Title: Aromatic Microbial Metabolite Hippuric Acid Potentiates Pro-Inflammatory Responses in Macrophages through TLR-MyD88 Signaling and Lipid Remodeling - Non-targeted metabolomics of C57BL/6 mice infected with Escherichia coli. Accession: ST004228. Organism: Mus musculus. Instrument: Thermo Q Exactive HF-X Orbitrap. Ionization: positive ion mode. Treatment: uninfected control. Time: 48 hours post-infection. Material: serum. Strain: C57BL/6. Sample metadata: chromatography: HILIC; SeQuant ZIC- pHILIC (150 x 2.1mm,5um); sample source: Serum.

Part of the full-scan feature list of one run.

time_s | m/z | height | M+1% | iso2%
807 | 652.346 | 3.0e5 | - | -
809 | 177.103 | 4.6e6 | - | -
811 | 195.123 | 1.4e6 | - | -
812 | 157.081 | 3.6e6 | 3 | -
812 | 239.107 | 4.0e5 | - | -
812 | 234.078 | 3.0e5 | - | -
814 | 214.091 | 4.0e6 | 9 | -
814 | 118.079 | 1.3e6 | - | -
814 | 157.074 | 6.1e5 | - | -
814 | 253.023 | 4.2e5 | - | -
814 | 164.085 | 3.8e5 | - | -
814 | 521.024 | 3.1e5 | - | -
815 | 155.127 | 3.9e6 | - | -
815 | 499.042 | 1.9e6 | 11 | -
815 | 358.201 | 1.1e6 | 17 | -
815 | 129.103 | 8.7e5 | - | -
815 | 90.095 | 5.9e5 | - | -
815 | 213.095 | 4.6e5 | - | -
815 | 345.059 | 4.3e5 | - | -
816 | 323.077 | 1.4e6 | 10 | -
816 | 137.104 | 8.9e5 | - | -
816 | 212.090 | 6.6e5 | - | -
816 | 675.006 | 5.0e5 | - | -
816 | 95.061 | 4.7e5 | - | -
816 | 148.110 | 4.5e5 | - | -
816 | 169.095 | 2.4e5 | - | -
818 | 147.117 | 4.8e5 | - | -
818 | 683.277 | 2.4e5 | - | -
818 | 93.045 | 2.4e5 | - | -
819 | 122.081 | 6.0e6 | - | -
819 | 156.081 | 4.3e5 | - | -
823 | 160.073 | 2.7e5 | - | -
824 | 160.079 | 2.5e5 | - | -
826 | 61.040 | 1.6e6 | - | -
827 | 172.134 | 2.2e6 | - | -
827 | 160.080 | 2.9e5 | - | -
828 | 111.081 | 2.6e5 | - | -
829 | 176.967 | 4.3e5 | - | -
829 | 160.072 | 3.0e5 | - | -
832 | 195.123 | 1.3e6 | - | -
832 | 212.090 | 5.5e5 | - | -
832 | 387.961 | 2.3e5 | - | -
833 | 122.081 | 6.3e6 | - | -
834 | 88.076 | 5.0e6 | - | -
836 | 388.191 | 5.7e5 | - | -
836 | 160.080 | 2.4e5 | - | -
837 | 175.105 | 2.3e5 | - | -
837 | 330.170 | 2.3e5 | - | -
838 | 175.126 | 4.0e5 | - | -
840 | 59.061 | 5.4e6 | - | -
840 | 61.040 | 1.7e6 | - | -
840 | 175.113 | 6.6e5 | - | -
840 | 176.125 | 3.8e5 | - | -
840 | 175.128 | 2.6e5 | - | -
841 | 175.115 | 2.0e6 | - | -
841 | 175.138 | 6.7e5 | - | -
841 | 112.087 | 5.9e5 | - | -
841 | 527.048 | 2.3e5 | - | -
842 | 215.165 | 2.4e5 | - | -
842 | 158.987 | 2.4e5 | - | -
843 | 116.071 | 2.4e6 | 6 | -
843 | 158.093 | 1.8e6 | 8 | -
843 | 114.103 | 2.4e5 | - | -
844 | 176.116 | 3.4e6 | 8 | -
844 | 217.108 | 2.9e6 | - | -
844 | 130.098 | 2.3e6 | - | -
844 | 386.207 | 1.5e6 | 19 | -
844 | 195.123 | 1.3e6 | 11 | -
844 | 184.124 | 1.0e6 | - | -
844 | 184.131 | 2.9e5 | - | -
845 | 122.081 | 6.1e6 | - | -
845 | 110.072 | 5.4e6 | - | -
845 | 172.134 | 2.4e6 | - | -
845 | 175.116 | 1.7e6 | - | -
845 | 175.139 | 4.8e5 | - | -
845 | 176.976 | 3.8e5 | - | -
845 | 175.133 | 3.2e5 | - | -
845 | 175.107 | 2.9e5 | - | -
846 | 175.102 | 3.1e5 | - | -
846 | 156.081 | 2.9e5 | - | -
850 | 194.085 | 6.2e6 | - | -
850 | 176.967 | 4.4e5 | - | -
851 | 189.135 | 5.5e5 | - | -
851 | 156.074 | 2.4e5 | - | -
852 | 59.061 | 5.7e6 | - | -
853 | 212.091 | 4.6e5 | - | -
853 | 176.967 | 4.4e5 | - | -
862 | 212.101 | 4.8e5 | - | -
863 | 59.061 | 6.3e6 | - | -
864 | 172.134 | 2.4e6 | - | -
866 | 119.086 | 2.6e5 | - | -
868 | 118.087 | 6.1e6 | - | -
869 | 212.090 | 6.1e5 | - | -
869 | 210.080 | 2.6e5 | - | -
869 | 127.076 | 2.3e5 | - | -
870 | 217.107 | 2.8e6 | - | -
870 | 176.967 | 3.7e5 | - | -
876 | 176.975 | 7.7e5 | - | -
876 | 176.977 | 3.0e5 | - | -
879 | 704.864 | 5.5e5 | - | -
